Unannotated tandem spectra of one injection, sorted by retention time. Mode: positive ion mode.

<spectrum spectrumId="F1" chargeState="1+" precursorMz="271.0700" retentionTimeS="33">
<Mz>134.0601 149.0710 150.0551 152.0707 163.0867 166.0739 172.9527 175.0870 176.0947 190.9863 208.9976 219.0769 227.0853 237.0869</Mz>
<int>1808 456 1918 10000 332 483 451 763 2725 303 411 1903 2140 1036</int>
</spectrum>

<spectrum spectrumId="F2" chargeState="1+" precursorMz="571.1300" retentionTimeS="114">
<Mz>146.0018 334.2037 347.0751 365.0837 553.1166 571.1273</Mz>
<int>227 185 191 1390 1859 10000</int>
</spectrum>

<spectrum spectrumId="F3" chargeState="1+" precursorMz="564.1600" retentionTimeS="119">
<Mz>145.0284 163.0391 177.0547 181.0492 307.0784 325.0910</Mz>
<int>1010 10000 4016 470 506 474</int>
</spectrum>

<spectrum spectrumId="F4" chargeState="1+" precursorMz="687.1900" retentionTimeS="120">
<Mz>185.0424 247.0579 301.0726 409.1104 409.1725 409.1877</Mz>
<int>1287 3130 4231 10000 375 412</int>
</spectrum>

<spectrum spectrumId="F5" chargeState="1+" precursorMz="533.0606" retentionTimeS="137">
<Mz>77.9534 232.8651 367.0118 385.0228 403.0346 415.0344 427.0356 433.0419 445.0406 487.0560 505.0637</Mz>
<int>443 519 876 8408 10000 2460 978 542 1554 706 899</int>
</spectrum>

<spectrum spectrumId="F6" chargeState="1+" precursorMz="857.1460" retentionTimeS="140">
<Mz>251.0782 361.0245 367.0132 385.0231 397.0229 403.0341 409.0214 415.0335 427.0328 433.0435 445.0464 487.0555 505.0686 673.0903 709.1130 811.1404</Mz>
<int>350 490 424 6914 461 10000 2054 2043 2964 388 405 447 448 414 427 2559</int>
</spectrum>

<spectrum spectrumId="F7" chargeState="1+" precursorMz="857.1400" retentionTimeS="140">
<Mz>93.0689 100.9375 197.9030 221.9820 385.0226 403.0333 403.3056 409.0242 415.0318 421.0418 427.0349 575.3533 811.1411</Mz>
<int>480 596 542 569 7158 10000 667 2927 1179 908 942 650 1255</int>
</spectrum>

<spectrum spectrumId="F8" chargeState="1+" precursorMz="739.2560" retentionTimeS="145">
<Mz>115.0538 185.0577 278.3203 294.0851 325.1051 437.1425 691.4743 706.0018 719.5159 739.2576</Mz>
<int>445 558 460 591 10000 1617 454 472 483 2301</int>
</spectrum>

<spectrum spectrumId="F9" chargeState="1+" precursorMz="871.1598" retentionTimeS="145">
<Mz>78.9345 93.1167 158.9318 185.9659 352.2784 376.8785 385.0232 387.0424 403.0343 409.0231 415.0342 427.0344 687.1044 705.1113 825.1546</Mz>
<int>515 479 499 529 506 628 7388 630 10000 3362 2026 2676 852 954 2954</int>
</spectrum>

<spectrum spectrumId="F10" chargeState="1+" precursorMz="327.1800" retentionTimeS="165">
<Mz>131.0491 133.0649 137.0593 163.0390 163.0755 206.0306 245.0693 327.1780</Mz>
<int>221 558 1401 142 1093 127 701 10000</int>
</spectrum>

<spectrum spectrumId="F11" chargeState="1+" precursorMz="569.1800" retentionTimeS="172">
<Mz>163.0393 245.0778 347.0952 501.6035 569.1838</Mz>
<int>384 1754 10000 315 4426</int>
</spectrum>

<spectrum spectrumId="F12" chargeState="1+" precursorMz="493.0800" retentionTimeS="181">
<Mz>88.9891 96.1289 160.9978 169.8632 179.0088 190.9684 196.9743 243.0835 255.0160 261.0942 272.9824 341.0611 417.0694 493.0773</Mz>
<int>206 211 314 263 620 272 1375 500 3845 426 2092 406 3364 10000</int>
</spectrum>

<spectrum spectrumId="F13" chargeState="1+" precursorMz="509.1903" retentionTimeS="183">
<Mz>98.9753 116.9857 143.0019 144.9810 158.9967 170.9962 177.0068 201.0071 219.0177 237.0278 331.1425 349.1536 463.1851</Mz>
<int>901 311 308 311 669 334 405 359 1880 1375 3433 5557 10000</int>
</spectrum>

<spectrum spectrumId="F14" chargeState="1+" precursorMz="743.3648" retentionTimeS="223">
<Mz>239.1024 276.2001 351.1428 442.5363 683.3416 743.3637</Mz>
<int>480 603 2136 603 10000 4302</int>
</spectrum>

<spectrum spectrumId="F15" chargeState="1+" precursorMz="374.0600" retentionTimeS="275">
<Mz>98.9842 174.9923 176.9891 251.0004 252.9974 329.0048</Mz>
<int>10000 2069 1271 572 1208 674</int>
</spectrum>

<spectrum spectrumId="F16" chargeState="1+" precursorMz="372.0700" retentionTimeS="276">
<Mz>98.9842 174.9922 251.0003 327.0081</Mz>
<int>10000 3333 1847 653</int>
</spectrum>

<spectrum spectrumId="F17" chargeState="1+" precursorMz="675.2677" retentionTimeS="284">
<Mz>89.0419 372.9719 497.1786 532.2548 643.2401 644.2458 657.2512 675.2669</Mz>
<int>267 311 2268 325 1545 1302 1428 10000</int>
</spectrum>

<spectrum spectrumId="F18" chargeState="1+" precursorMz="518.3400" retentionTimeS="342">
<Mz>149.0967 177.0904 214.8214 263.0471 283.1164 319.1098 375.1720 431.2342 487.2973</Mz>
<int>372 613 314 2200 501 4534 10000 4170 3037</int>
</spectrum>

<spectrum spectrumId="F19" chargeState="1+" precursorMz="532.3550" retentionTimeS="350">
<Mz>115.8933 139.1226 263.0460 276.3011 289.1761 319.1098 375.1725 431.2344 433.7874 487.2981 532.3558</Mz>
<int>361 305 3196 439 327 4277 10000 4209 387 3145 2668</int>
</spectrum>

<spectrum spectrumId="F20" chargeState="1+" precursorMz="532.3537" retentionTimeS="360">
<Mz>83.0858 115.8963 263.0468 295.9296 313.2759 319.1094 374.1595 375.1719 375.2145 431.2328 487.2977 497.4169 532.3546</Mz>
<int>547 489 1097 492 539 4988 557 10000 576 4087 3430 864 2856</int>
</spectrum>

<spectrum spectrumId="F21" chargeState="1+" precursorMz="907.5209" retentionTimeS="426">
<Mz>441.1896 495.1673 496.1740 541.2087 569.2039 597.1977 601.2308 615.2070 628.2155 629.2219 683.3964</Mz>
<int>336 1193 1469 1361 10000 1779 386 310 1730 3811 309</int>
</spectrum>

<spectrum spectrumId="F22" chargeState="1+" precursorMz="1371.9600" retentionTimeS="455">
<Mz>222.2256 383.1402 439.2031 440.2074 473.7225 495.2673 496.2685 504.1912 551.3286 552.3320 607.3902 608.3951 663.4545 664.4590 983.6915</Mz>
<int>429 1608 5332 951 448 10000 4775 401 4175 2830 4971 4910 7173 6611 517</int>
</spectrum>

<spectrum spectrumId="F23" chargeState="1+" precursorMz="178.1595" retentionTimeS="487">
<Mz>88.0217 89.9635 90.9478 91.0543 101.9636 113.9633 115.9796 119.0492 121.0891 131.9743 135.1045 141.9590 147.9703 149.1201 149.9852 159.9693 163.1909 165.8696 172.9528 178.1592</Mz>
<int>410 120 132 193 103 129 115 182 93 1826 118 94 84 107 690 539 81 94 137 10000</int>
</spectrum>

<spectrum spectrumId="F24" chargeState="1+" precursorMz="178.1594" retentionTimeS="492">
<Mz>88.0218 89.9636 90.9480 91.0543 92.9634 113.9638 114.0487 115.9800 119.0492 131.9743 147.9695 149.1200 149.9850 150.9352 159.9697 178.1592</Mz>
<int>724 225 181 230 114 467 140 154 808 1729 163 159 743 129 267 10000</int>
</spectrum>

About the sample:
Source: Cucumis melo
MS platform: q-exactive
Treatment: untreated seeds (control)
Material: leaf
Time: 45 days plant
Study: Bacterized plants 2 - control and 3610
Accession: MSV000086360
